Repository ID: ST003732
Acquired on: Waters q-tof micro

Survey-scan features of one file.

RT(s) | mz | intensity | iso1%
474 | 1017.857 | 2.6e3 | -
474 | 907.716 | 2.4e3 | -
474 | 962.804 | 1.5e3 | -
474 | 855.673 | 1.4e3 | -
474 | 907.788 | 1.4e3 | -
474 | 980.854 | 2.2e3 | -
474 | 993.845 | 1.9e3 | -
475 | 938.799 | 2.3e3 | -
475 | 881.762 | 1.7e3 | -
475 | 367.336 | 1.6e3 | -
475 | 578.519 | 1.5e3 | -
475 | 913.801 | 1.1e4 | -
475 | 973.736 | 2.5e3 | -
475 | 932.778 | 1.9e3 | -
475 | 933.724 | 1.6e3 | 63
475 | 881.695 | 1.6e3 | -
475 | 886.787 | 9.8e3 | -
475 | 806.760 | 3.4e3 | -
475 | 891.743 | 3.2e3 | 71
475 | 721.590 | 2.6e3 | 59
475 | 1077.927 | 1.8e3 | 58
475 | 832.769 | 1.8e3 | 35
475 | 326.379 | 1.7e3 | -
475 | 908.715 | 1.5e3 | 50
475 | 716.635 | 7.6e3 | 47
475 | 780.744 | 2.5e3 | -
475 | 578.530 | 1.6e3 | -
475 | 975.819 | 1.5e3 | -
475 | 832.780 | 1.4e3 | -
475 | 870.694 | 1.4e3 | -
476 | 894.706 | 6.2e3 | -
476 | 1007.808 | 4.1e3 | -
476 | 1009.812 | 1.5e3 | -
476 | 958.821 | 1.1e4 | 56
476 | 1002.848 | 1.1e4 | 79
476 | 1023.777 | 2.5e3 | 73
476 | 1043.871 | 2.0e3 | 68
476 | 1030.877 | 1.6e3 | -
477 | 721.508 | 3.4e3 | -
477 | 907.752 | 2.9e3 | -
477 | 943.781 | 2.3e3 | -
477 | 1018.863 | 2.1e3 | -
477 | 932.789 | 1.8e3 | -
477 | 959.750 | 1.4e3 | 61
477 | 982.797 | 4.3e3 | -
477 | 933.736 | 1.6e3 | 86
477 | 974.805 | 1.4e3 | -
478 | 1051.906 | 2.6e3 | 78
478 | 917.754 | 2.1e3 | 88
478 | 968.829 | 1.9e3 | -
478 | 969.803 | 1.6e3 | -
478 | 835.753 | 1.5e3 | -
478 | 912.802 | 1.1e4 | -
478 | 577.518 | 5.7e3 | -
478 | 882.773 | 3.6e3 | -
478 | 883.789 | 1.9e3 | -
478 | 692.635 | 1.5e3 | -
478 | 603.534 | 4.1e3 | 46
478 | 945.723 | 2.7e3 | -
478 | 930.850 | 2.2e3 | -
479 | 1028.863 | 3.2e3 | -
479 | 905.834 | 1.8e3 | -
479 | 857.772 | 1.5e3 | -
479 | 964.833 | 4.1e3 | -
479 | 1025.881 | 2.4e3 | 52
479 | 697.586 | 1.6e3 | -
479 | 640.601 | 1.5e3 | 47
479 | 943.833 | 3.1e3 | -
479 | 664.455 | 3.0e3 | 25
479 | 578.521 | 2.0e3 | -
479 | 957.765 | 1.6e3 | -
479 | 576.506 | 1.6e3 | -
479 | 882.739 | 1.5e3 | 38
479 | 1029.869 | 2.3e3 | 48
479 | 944.776 | 1.4e3 | -
480 | 549.485 | 3.7e3 | 39
480 | 918.816 | 1.9e3 | -
480 | 826.786 | 1.7e3 | -
480 | 946.735 | 1.6e3 | -
480 | 575.503 | 3.3e3 | -
480 | 882.780 | 3.1e3 | -
480 | 666.619 | 3.7e3 | 46
480 | 551.501 | 2.6e3 | 29
480 | 938.817 | 7.6e3 | -
480 | 930.849 | 3.5e3 | 45
480 | 523.471 | 2.5e3 | 51
480 | 872.773 | 1.4e3 | -
480 | 897.720 | 6.6e3 | 24
480 | 817.666 | 6.2e3 | 53
480 | 1024.871 | 2.8e3 | 64
481 | 998.851 | 3.7e3 | 76
481 | 839.763 | 1.5e3 | -
481 | 826.767 | 2.0e3 | -
481 | 892.802 | 1.6e3 | -
481 | 872.708 | 1.9e3 | -
481 | 883.784 | 2.0e3 | -
481 | 1005.873 | 1.4e3 | -
482 | 971.732 | 2.2e3 | -
482 | 990.845 | 2.1e3 | -
482 | 872.702 | 2.5e3 | 25
482 | 969.845 | 2.4e3 | -
482 | 862.812 | 1.6e3 | -
482 | 692.633 | 7.8e3 | 51
482 | 973.748 | 2.9e3 | -
482 | 908.796 | 2.3e3 | -
482 | 997.872 | 1.5e3 | -
482 | 697.587 | 2.8e3 | 52
482 | 934.813 | 1.8e3 | -
482 | 721.512 | 2.4e3 | -
482 | 934.768 | 1.8e3 | -
482 | 960.821 | 1.7e3 | -
483 | 972.752 | 3.1e3 | -
483 | 979.877 | 1.8e3 | -
483 | 934.831 | 1.6e3 | -
483 | 882.761 | 1.6e3 | -
483 | 981.875 | 1.7e3 | 65
483 | 971.747 | 3.9e3 | -
483 | 996.869 | 2.4e3 | -
483 | 956.869 | 2.5e3 | -
483 | 603.535 | 1.6e3 | -
484 | 970.856 | 5.8e3 | 64
484 | 939.835 | 1.6e3 | -
484 | 929.753 | 5.6e3 | 57
484 | 908.781 | 2.8e3 | -
484 | 945.718 | 2.2e3 | -
484 | 842.721 | 1.9e3 | -
484 | 722.500 | 1.4e3 | -
484 | 945.736 | 3.2e3 | 75
484 | 943.819 | 3.2e3 | -
485 | 993.859 | 9.1e3 | 68
485 | 723.604 | 7.6e3 | 54
485 | 934.776 | 1.6e3 | -
485 | 739.579 | 4.2e3 | 61
485 | 724.606 | 4.1e3 | 30
485 | 1065.908 | 2.1e3 | 44
485 | 810.754 | 8.3e3 | -
485 | 960.827 | 4.1e3 | 50
485 | 780.744 | 2.9e3 | -
485 | 664.462 | 2.4e3 | -
485 | 815.716 | 2.3e3 | 70
485 | 383.325 | 1.4e3 | -
485 | 933.779 | 8.8e3 | -
485 | 785.694 | 1.9e3 | 58
485 | 507.476 | 1.7e3 | -
486 | 891.811 | 4.5e3 | -
486 | 1064.897 | 2.5e3 | -
486 | 910.732 | 2.7e3 | -
486 | 950.745 | 2.4e3 | 31
486 | 939.820 | 2.2e3 | -
486 | 832.777 | 1.4e3 | -
486 | 893.759 | 8.8e3 | -
486 | 759.688 | 2.2e3 | 69
486 | 575.500 | 1.5e3 | -
486 | 481.460 | 4.2e3 | 30
486 | 754.728 | 2.0e3 | 75
486 | 965.818 | 1.5e3 | -
486 | 934.798 | 3.6e3 | -
486 | 895.774 | 1.8e3 | -
486 | 697.589 | 1.8e3 | 47
486 | 924.813 | 1.6e3 | -
486 | 951.823 | 1.6e3 | -
486 | 881.738 | 1.5e3 | -
486 | 781.743 | 1.4e3 | 64
487 | 883.717 | 8.0e3 | 58
487 | 983.804 | 6.6e3 | 70
487 | 999.776 | 5.0e3 | 70
487 | 943.837 | 3.1e3 | -
487 | 1020.875 | 2.1e3 | 44
487 | 950.834 | 2.0e3 | -
488 | 841.726 | 1.0e4 | 56
488 | 894.762 | 4.8e3 | -
488 | 195.123 | 1.5e3 | -
488 | 857.699 | 6.0e3 | 61
488 | 935.745 | 2.6e3 | -
488 | 934.828 | 2.5e3 | 93
488 | 577.520 | 1.8e3 | -
488 | 765.586 | 1.5e3 | -
488 | 973.761 | 1.2e4 | 71
488 | 908.805 | 8.7e3 | 59
488 | 744.666 | 7.9e3 | 49
488 | 913.763 | 3.9e3 | -
488 | 1019.874 | 2.4e3 | -
488 | 1034.868 | 1.7e3 | -
488 | 186.224 | 1.7e3 | -
488 | 749.621 | 2.4e3 | 65
488 | 913.749 | 2.3e3 | -
488 | 843.732 | 2.1e3 | -
488 | 949.829 | 1.9e3 | -
488 | 911.736 | 1.8e3 | -
488 | 765.598 | 1.6e3 | -
488 | 909.732 | 5.0e3 | -
488 | 981.861 | 4.8e3 | -
488 | 815.711 | 3.8e3 | 53
488 | 929.738 | 2.8e3 | 56
488 | 839.778 | 1.9e3 | -
489 | 975.765 | 4.1e3 | 31
489 | 721.505 | 3.2e3 | -
489 | 896.718 | 2.6e3 | -
489 | 831.686 | 2.4e3 | 56
489 | 664.452 | 1.9e3 | -
